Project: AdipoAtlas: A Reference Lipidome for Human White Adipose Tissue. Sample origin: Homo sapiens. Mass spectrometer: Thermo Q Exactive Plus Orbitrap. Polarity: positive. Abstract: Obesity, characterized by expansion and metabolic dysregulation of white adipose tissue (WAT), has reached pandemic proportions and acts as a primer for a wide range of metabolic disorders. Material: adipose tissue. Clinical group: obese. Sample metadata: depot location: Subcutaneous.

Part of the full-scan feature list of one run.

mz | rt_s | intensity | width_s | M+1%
103.956 | 1746 | 2.4e6 | 4 | -
158.027 | 1746 | 2.9e7 | 10 | -
214.084 | 1747 | 3.0e6 | 23 | -
100.076 | 1748 | 4.5e6 | 9 | -
177.055 | 1749 | 2.2e6 | 14 | -
103.956 | 1752 | 2.5e6 | 10 | -
212.074 | 1752 | 2.4e6 | 13 | -
141.000 | 1753 | 8.7e6 | 7 | -
149.023 | 1753 | 3.4e6 | 11 | -
100.076 | 1756 | 4.6e6 | 7 | -
149.023 | 1758 | 3.2e6 | 3 | -
158.027 | 1759 | 3.0e7 | 10 | 7
141.000 | 1759 | 9.2e6 | 9 | -
212.074 | 1759 | 2.5e6 | 15 | -
149.023 | 1762 | 3.2e6 | 8 | -
103.956 | 1762 | 2.5e6 | 6 | -
214.095 | 1763 | 2.8e6 | 15 | -
144.982 | 1766 | 1.1e7 | 40 | -
141.000 | 1766 | 8.5e6 | 5 | -
103.956 | 1766 | 2.7e6 | 11 | -
146.980 | 1767 | 4.7e6 | 45 | -
100.076 | 1767 | 4.7e6 | 9 | -
159.011 | 1769 | 2.8e6 | 92 | -
100.076 | 1770 | 4.3e6 | 3 | -
214.095 | 1771 | 2.5e6 | 8 | -
158.027 | 1771 | 3.0e7 | 3 | 7
177.055 | 1772 | 2.1e6 | 16 | -
149.023 | 1772 | 3.2e6 | 9 | -
141.000 | 1774 | 9.0e6 | 10 | -
214.084 | 1774 | 2.6e6 | 19 | -
100.076 | 1775 | 4.5e6 | 5 | -
864.837 | 1777 | 3.8e6 | 14 | 63
869.793 | 1777 | 3.5e6 | 15 | 65
895.808 | 1777 | 2.8e6 | 16 | 63
890.853 | 1778 | 3.0e6 | 13 | 63
158.027 | 1780 | 2.9e7 | 5 | -
199.189 | 1780 | 2.1e6 | 5 | -
214.084 | 1780 | 3.2e6 | 15 | -
212.074 | 1780 | 2.3e6 | 21 | -
920.864 | 1781 | 2.1e6 | 15 | 72
158.027 | 1783 | 3.1e7 | 6 | 6
216.085 | 1783 | 1.8e7 | 116 | -
141.000 | 1783 | 9.1e6 | 7 | -
149.023 | 1783 | 3.3e6 | 11 | -
214.085 | 1783 | 3.1e6 | 9 | -
214.095 | 1784 | 2.8e6 | 23 | -
158.027 | 1786 | 3.0e7 | 6 | -
159.030 | 1788 | 2.1e6 | 6 | -
214.084 | 1789 | 2.7e6 | 10 | -
144.982 | 1789 | 1.1e7 | 13 | -
149.023 | 1792 | 3.1e6 | 3 | -
199.189 | 1793 | 2.4e6 | 21 | -
214.085 | 1793 | 2.5e6 | 9 | -
177.055 | 1794 | 2.1e6 | 14 | -
149.023 | 1794 | 3.5e6 | 5 | -
158.027 | 1795 | 3.0e7 | 6 | -
214.085 | 1795 | 2.7e6 | 11 | -
144.982 | 1797 | 1.1e7 | 7 | -
103.956 | 1797 | 2.8e6 | 6 | -
146.980 | 1798 | 5.3e6 | 54 | -
141.000 | 1798 | 8.9e6 | 5 | -
212.074 | 1800 | 2.4e6 | 17 | -
141.000 | 1801 | 9.1e6 | 3 | -
158.027 | 1802 | 2.9e7 | 3 | -
214.085 | 1802 | 2.9e6 | 11 | -
144.982 | 1803 | 1.1e7 | 3 | -
159.030 | 1805 | 2.1e6 | 6 | -
214.084 | 1808 | 2.6e6 | 10 | -
212.074 | 1808 | 2.2e6 | 2 | -
144.982 | 1809 | 1.1e7 | 16 | -
141.000 | 1810 | 9.1e6 | 7 | -
103.956 | 1810 | 2.8e6 | 8 | -
149.023 | 1810 | 3.6e6 | 5 | -
103.132 | 1814 | 8.0e6 | 5 | -
214.085 | 1814 | 2.5e6 | 18 | -
212.074 | 1814 | 2.4e6 | 19 | -
214.085 | 1815 | 2.6e6 | 7 | -
158.027 | 1816 | 3.0e7 | 7 | 7
149.023 | 1816 | 3.2e6 | 4 | -
214.095 | 1817 | 2.9e6 | 46 | -
159.030 | 1817 | 2.1e6 | 5 | -
141.000 | 1818 | 8.9e6 | 4 | -
199.189 | 1818 | 2.4e6 | 37 | 6
177.055 | 1818 | 2.3e6 | 31 | -
149.023 | 1818 | 2.9e6 | 2 | -
159.011 | 1820 | 2.4e6 | 3 | -
198.185 | 1822 | 1.7e7 | 117 | -
149.023 | 1823 | 3.3e6 | 6 | -
103.956 | 1824 | 2.9e6 | 6 | -
144.982 | 1827 | 1.1e7 | 15 | -
100.076 | 1827 | 4.2e6 | 6 | -
981.824 | 1827 | 3.4e6 | 31 | 68
991.866 | 1827 | 3.1e6 | 15 | 73
103.956 | 1827 | 2.8e6 | 4 | -
960.895 | 1828 | 7.9e6 | 27 | 66
986.911 | 1828 | 5.8e6 | 13 | 68
965.850 | 1828 | 4.6e6 | 29 | 65
1007.840 | 1828 | 2.5e6 | 15 | 72
158.027 | 1829 | 3.2e7 | 12 | 7
141.000 | 1829 | 9.4e6 | 8 | 8
149.023 | 1829 | 3.2e6 | 9 | -
149.024 | 1831 | 3.2e6 | 3 | -
100.076 | 1832 | 4.6e6 | 6 | -
141.000 | 1832 | 8.4e6 | 2 | -
908.864 | 1835 | 3.3e6 | 14 | 63
103.956 | 1835 | 2.8e6 | 6 | -
100.076 | 1838 | 4.5e6 | 8 | -
212.074 | 1838 | 2.5e6 | 22 | -
158.027 | 1839 | 2.9e7 | 6 | -
214.085 | 1840 | 2.3e6 | 8 | -
934.879 | 1840 | 8.3e6 | 14 | 59
939.835 | 1840 | 4.5e6 | 18 | 71
955.809 | 1840 | 3.3e6 | 17 | 65
149.023 | 1840 | 3.3e6 | 7 | -
103.956 | 1840 | 2.9e6 | 4 | -
146.980 | 1841 | 5.1e6 | 5 | -
214.085 | 1841 | 2.6e6 | 10 | -
103.956 | 1842 | 2.6e6 | 4 | -
149.023 | 1844 | 3.0e6 | 3 | -
100.076 | 1845 | 4.4e6 | 5 | -
158.027 | 1846 | 2.9e7 | 8 | -
144.982 | 1846 | 1.1e7 | 15 | -
214.095 | 1847 | 2.5e6 | 7 | -
159.030 | 1849 | 2.1e6 | 23 | -
149.023 | 1849 | 3.1e6 | 5 | -
214.085 | 1849 | 2.3e6 | 9 | -
158.027 | 1851 | 2.9e7 | 11 | -
141.000 | 1851 | 9.2e6 | 16 | -
214.096 | 1851 | 2.5e6 | 4 | -
144.982 | 1852 | 1.1e7 | 2 | -
100.076 | 1853 | 4.7e6 | 11 | -
103.956 | 1853 | 2.8e6 | 5 | -
149.023 | 1855 | 3.1e6 | 4 | -
177.055 | 1855 | 2.0e6 | 3 | -
214.084 | 1856 | 2.9e6 | 19 | -
103.956 | 1856 | 2.6e6 | 2 | -
198.185 | 1856 | 1.7e7 | 19 | -
214.095 | 1857 | 2.6e6 | 7 | -
144.982 | 1857 | 1.2e7 | 6 | -
103.956 | 1857 | 3.1e6 | 5 | -
141.000 | 1858 | 8.7e6 | 5 | -
198.185 | 1859 | 1.7e7 | 8 | -
177.055 | 1861 | 2.1e6 | 7 | -
214.095 | 1862 | 2.7e6 | 9 | -
212.074 | 1863 | 2.4e6 | 18 | -
149.023 | 1864 | 3.6e6 | 13 | -
103.956 | 1864 | 2.5e6 | 2 | -
199.189 | 1865 | 2.5e6 | 45 | 7
144.982 | 1866 | 1.2e7 | 4 | -
103.956 | 1866 | 2.9e6 | 7 | -
158.027 | 1866 | 3.0e7 | 7 | -
198.185 | 1866 | 1.7e7 | 19 | -
100.076 | 1868 | 4.4e6 | 5 | -
103.956 | 1869 | 2.5e6 | 3 | -
214.095 | 1870 | 2.4e6 | 9 | -
103.956 | 1871 | 3.1e6 | 3 | -
212.074 | 1871 | 2.5e6 | 16 | -
158.027 | 1871 | 2.8e7 | 3 | -
226.951 | 1871 | 5.0e6 | 209 | -
141.000 | 1872 | 8.8e6 | 3 | -
100.076 | 1873 | 4.3e6 | 2 | -
103.956 | 1873 | 3.0e6 | 11 | -
214.085 | 1875 | 2.6e6 | 17 | -
144.982 | 1875 | 1.1e7 | 5 | -
141.000 | 1877 | 8.6e6 | 4 | -
149.023 | 1877 | 3.4e6 | 11 | -
158.027 | 1878 | 3.0e7 | 7 | 7
214.085 | 1879 | 2.5e6 | 12 | -
144.982 | 1880 | 1.3e7 | 6 | -
231.116 | 1880 | 1.0e7 | 915 | -
214.095 | 1880 | 2.9e6 | 32 | -
100.076 | 1884 | 4.8e6 | 12 | -
212.074 | 1885 | 2.4e6 | 7 | -
158.027 | 1885 | 2.9e7 | 5 | -
141.000 | 1886 | 8.7e6 | 3 | 8
103.956 | 1886 | 2.9e6 | 2 | -
158.027 | 1888 | 3.1e7 | 4 | 7
214.085 | 1888 | 2.2e6 | 7 | -
103.956 | 1889 | 2.9e6 | 5 | -
214.085 | 1889 | 2.5e6 | 13 | -
149.023 | 1890 | 3.3e6 | 2 | -
158.027 | 1891 | 3.0e7 | 6 | -
100.076 | 1892 | 5.2e6 | 48 | -
149.023 | 1892 | 3.3e6 | 3 | -
214.084 | 1892 | 2.8e6 | 6 | -
141.000 | 1893 | 7.9e6 | 3 | -
103.956 | 1893 | 2.9e6 | 2 | 3
149.023 | 1894 | 3.1e6 | 3 | -
141.000 | 1897 | 8.7e6 | 3 | -
103.956 | 1897 | 3.0e6 | 6 | -
177.055 | 1899 | 2.2e6 | 44 | -
158.027 | 1899 | 2.8e7 | 10 | -
214.085 | 1899 | 2.6e6 | 13 | -
159.011 | 1904 | 2.8e6 | 102 | -
103.132 | 1904 | 7.8e6 | 3 | -
149.023 | 1905 | 3.5e6 | 10 | -
214.085 | 1905 | 2.6e6 | 13 | -
144.982 | 1906 | 1.1e7 | 4 | -
214.085 | 1907 | 2.6e6 | 16 | -
141.000 | 1909 | 8.8e6 | 10 | -
158.027 | 1910 | 2.9e7 | 9 | -
159.030 | 1912 | 2.1e6 | 5 | -
149.023 | 1913 | 3.1e6 | 4 | -
141.000 | 1914 | 8.4e6 | 3 | -
199.189 | 1915 | 2.3e6 | 10 | -
103.956 | 1918 | 3.3e6 | 6 | -
149.023 | 1919 | 3.2e6 | 4 | -
214.085 | 1920 | 2.6e6 | 7 | -
158.027 | 1920 | 3.0e7 | 8 | -
144.982 | 1921 | 1.1e7 | 3 | -
103.956 | 1921 | 3.1e6 | 5 | -
149.023 | 1922 | 3.4e6 | 12 | -
214.095 | 1922 | 2.6e6 | 31 | -
141.000 | 1923 | 9.4e6 | 8 | -
177.055 | 1924 | 2.2e6 | 8 | -
214.085 | 1925 | 2.4e6 | 12 | -
199.189 | 1925 | 2.3e6 | 7 | 6
144.982 | 1926 | 1.2e7 | 3 | -
103.956 | 1926 | 3.2e6 | 6 | -
177.055 | 1928 | 2.2e6 | 9 | -
214.084 | 1929 | 2.6e6 | 8 | -
144.982 | 1930 | 1.2e7 | 8 | -
159.011 | 1930 | 2.8e6 | 50 | -
214.094 | 1930 | 2.3e6 | 10 | -
158.027 | 1933 | 3.1e7 | 6 | -
214.084 | 1934 | 2.9e6 | 13 | -
141.000 | 1936 | 9.2e6 | 13 | -
158.027 | 1936 | 3.0e7 | 4 | -
149.023 | 1936 | 3.5e6 | 6 | -
177.055 | 1937 | 2.2e6 | 3 | -
214.085 | 1938 | 2.6e6 | 7 | -
144.982 | 1940 | 1.2e7 | 8 | -
141.000 | 1940 | 9.5e6 | 16 | -
214.095 | 1940 | 2.8e6 | 16 | 4
158.027 | 1940 | 3.1e7 | 4 | -
100.076 | 1941 | 4.7e6 | 7 | -
177.055 | 1942 | 2.2e6 | 6 | -
103.956 | 1943 | 2.8e6 | 2 | -
159.030 | 1944 | 2.1e6 | 11 | -
214.085 | 1944 | 2.4e6 | 5 | -
103.956 | 1945 | 3.2e6 | 4 | -
226.952 | 1945 | 4.8e6 | 5 | -
158.027 | 1948 | 2.8e7 | 3 | -
103.956 | 1948 | 2.8e6 | 5 | -
103.956 | 1949 | 3.0e6 | 4 | -
212.074 | 1949 | 2.6e6 | 44 | -
144.982 | 1950 | 1.2e7 | 7 | -
149.023 | 1950 | 3.2e6 | 6 | -
103.132 | 1951 | 8.7e6 | 13 | -
159.030 | 1952 | 2.0e6 | 6 | -
226.951 | 1952 | 4.8e6 | 21 | -
214.084 | 1952 | 2.8e6 | 9 | -
177.055 | 1953 | 2.1e6 | 8 | -
141.000 | 1953 | 8.6e6 | 2 | -
103.956 | 1953 | 3.1e6 | 5 | -
149.023 | 1954 | 3.2e6 | 6 | -
100.076 | 1955 | 4.5e6 | 8 | -
214.085 | 1955 | 3.0e6 | 10 | -
158.027 | 1956 | 2.9e7 | 14 | -
214.095 | 1958 | 2.3e6 | 11 | -
214.084 | 1960 | 2.7e6 | 16 | -
214.085 | 1961 | 2.5e6 | 9 | -
141.000 | 1962 | 9.4e6 | 9 | -
212.074 | 1962 | 2.5e6 | 14 | -
177.055 | 1962 | 2.1e6 | 3 | -
158.027 | 1963 | 2.8e7 | 3 | -
214.095 | 1965 | 2.4e6 | 17 | -
100.076 | 1965 | 4.5e6 | 4 | -
144.982 | 1966 | 1.2e7 | 7 | -
149.023 | 1968 | 3.2e6 | 10 | -
1195.045 | 1968 | 5.0e6 | 24 | -
1189.087 | 1968 | 4.0e6 | 25 | -
1211.019 | 1968 | 2.1e6 | 26 | -
177.055 | 1968 | 2.1e6 | 6 | -
158.027 | 1969 | 2.9e7 | 6 | -
100.076 | 1969 | 4.2e6 | 5 | -
214.085 | 1970 | 2.9e6 | 16 | -
1194.042 | 1970 | 6.0e6 | 26 | -
1190.090 | 1970 | 3.2e6 | 25 | -
226.951 | 1971 | 4.3e6 | 4 | -
1210.016 | 1971 | 2.9e6 | 26 | -
103.956 | 1972 | 3.3e6 | 16 | -
214.085 | 1973 | 2.5e6 | 8 | -
100.076 | 1974 | 4.6e6 | 12 | -
103.132 | 1975 | 8.7e6 | 3 | -
141.000 | 1975 | 9.3e6 | 7 | -
103.956 | 1975 | 3.3e6 | 3 | -
212.074 | 1976 | 2.5e6 | 86 | -
149.023 | 1977 | 3.4e6 | 3 | -
159.011 | 1978 | 2.5e6 | 7 | -
158.027 | 1979 | 3.0e7 | 3 | -
103.956 | 1979 | 3.0e6 | 5 | -
217.089 | 1980 | 2.1e6 | 601 | -
144.982 | 1981 | 1.1e7 | 5 | -
158.027 | 1982 | 2.9e7 | 6 | 7
149.023 | 1984 | 3.2e6 | 8 | -
103.956 | 1986 | 3.0e6 | 4 | -
214.096 | 1986 | 2.5e6 | 2 | 3
214.095 | 1988 | 2.3e6 | 23 | -
141.000 | 1988 | 8.8e6 | 10 | -
103.956 | 1988 | 3.4e6 | 5 | 3
149.023 | 1989 | 3.4e6 | 7 | -
144.982 | 1989 | 1.3e7 | 9 | -
214.084 | 1990 | 2.5e6 | 12 | -
100.076 | 1991 | 4.5e6 | 5 | -
214.085 | 1992 | 2.8e6 | 15 | -
159.030 | 1992 | 2.1e6 | 19 | -
177.055 | 1993 | 2.1e6 | 21 | -
141.000 | 1993 | 8.5e6 | 3 | -
159.011 | 1994 | 2.8e6 | 22 | -
158.027 | 1996 | 3.1e7 | 9 | -
149.023 | 1996 | 3.2e6 | 5 | -
100.076 | 1999 | 4.6e6 | 4 | -
158.027 | 2000 | 2.9e7 | 10 | -
149.023 | 2000 | 3.4e6 | 9 | -
214.085 | 2000 | 2.6e6 | 12 | -
214.085 | 2002 | 2.4e6 | 8 | -
144.982 | 2003 | 1.3e7 | 9 | -
100.076 | 2005 | 4.1e6 | 2 | -
214.095 | 2006 | 2.6e6 | 12 | -
177.055 | 2006 | 2.4e6 | 11 | -
100.076 | 2007 | 4.5e6 | 5 | -
226.951 | 2008 | 4.8e6 | 9 | -
149.023 | 2009 | 3.5e6 | 6 | -
158.027 | 2009 | 2.7e7 | 3 | -
103.956 | 2009 | 3.1e6 | 5 | -
214.084 | 2010 | 2.3e6 | 4 | -
159.011 | 2010 | 2.7e6 | 7 | -
159.030 | 2011 | 2.0e6 | 7 | -
144.982 | 2011 | 1.3e7 | 7 | -
100.076 | 2011 | 4.8e6 | 3 | -
100.076 | 2014 | 4.6e6 | 12 | -
149.023 | 2015 | 3.3e6 | 5 | -
141.000 | 2016 | 9.0e6 | 9 | -
214.084 | 2017 | 2.4e6 | 10 | -
158.027 | 2017 | 3.0e7 | 15 | -
103.132 | 2018 | 8.7e6 | 8 | -
214.084 | 2018 | 2.8e6 | 7 | -
144.982 | 2019 | 1.4e7 | 8 | -
103.956 | 2019 | 3.4e6 | 10 | -
214.084 | 2019 | 2.3e6 | 11 | -
103.956 | 2021 | 3.3e6 | 5 | -
149.023 | 2024 | 3.4e6 | 16 | -
214.095 | 2024 | 2.7e6 | 22 | 9
103.956 | 2025 | 3.5e6 | 5 | -
144.982 | 2025 | 1.3e7 | 3 | -
100.076 | 2026 | 4.4e6 | 5 | -
159.011 | 2026 | 2.6e6 | 29 | -
141.000 | 2028 | 9.1e6 | 16 | -
159.030 | 2029 | 2.1e6 | 16 | -
100.076 | 2030 | 4.7e6 | 3 | -
177.055 | 2031 | 2.1e6 | 16 | -
158.027 | 2033 | 3.1e7 | 3 | -
100.076 | 2034 | 4.6e6 | 4 | -
226.951 | 2036 | 4.7e6 | 45 | -
214.095 | 2037 | 2.6e6 | 6 | -
149.023 | 2037 | 3.4e6 | 9 | -
158.027 | 2038 | 3.0e7 | 5 | -
144.982 | 2038 | 1.4e7 | 12 | -
103.956 | 2038 | 3.5e6 | 4 | -
100.076 | 2038 | 4.4e6 | 4 | -
214.085 | 2039 | 2.5e6 | 18 | -
141.000 | 2040 | 9.4e6 | 22 | -
214.095 | 2041 | 2.3e6 | 12 | -
158.027 | 2042 | 2.9e7 | 3 | -
100.076 | 2042 | 4.7e6 | 16 | -
103.956 | 2043 | 3.5e6 | 6 | -
149.023 | 2043 | 3.3e6 | 6 | -
159.011 | 2043 | 2.3e6 | 3 | -
158.027 | 2046 | 3.1e7 | 3 | -
159.011 | 2047 | 2.4e6 | 8 | -
103.132 | 2048 | 9.2e6 | 9 | -
103.956 | 2049 | 3.4e6 | 5 | -
214.084 | 2049 | 2.6e6 | 16 | -
177.055 | 2049 | 2.1e6 | 6 | -
144.982 | 2051 | 1.4e7 | 16 | -
146.980 | 2051 | 6.6e6 | 197 | -
149.023 | 2052 | 3.4e6 | 8 | -
177.055 | 2052 | 2.2e6 | 4 | -
214.095 | 2052 | 2.1e6 | 9 | -
149.023 | 2055 | 3.7e6 | 3 | -
159.011 | 2055 | 2.9e6 | 7 | -
158.027 | 2056 | 2.9e7 | 13 | -
226.951 | 2056 | 4.0e6 | 2 | -
100.076 | 2057 | 4.4e6 | 3 | -
103.956 | 2057 | 3.3e6 | 4 | -
149.023 | 2057 | 3.4e6 | 4 | -
214.095 | 2058 | 3.0e6 | 7 | -
177.055 | 2059 | 2.2e6 | 10 | -
214.084 | 2060 | 2.5e6 | 16 | -
100.076 | 2061 | 4.5e6 | 5 | -
149.023 | 2061 | 3.4e6 | 4 | -
103.956 | 2061 | 3.1e6 | 3 | -
159.011 | 2062 | 3.0e6 | 6 | -
279.159 | 2063 | 2.0e6 | 1193 | -
158.027 | 2064 | 2.9e7 | 6 | -
144.982 | 2064 | 1.4e7 | 12 | -
226.951 | 2064 | 4.5e6 | 53 | -
103.956 | 2064 | 4.0e6 | 5 | 3
164.013 | 2066 | 2.1e6 | 46 | -
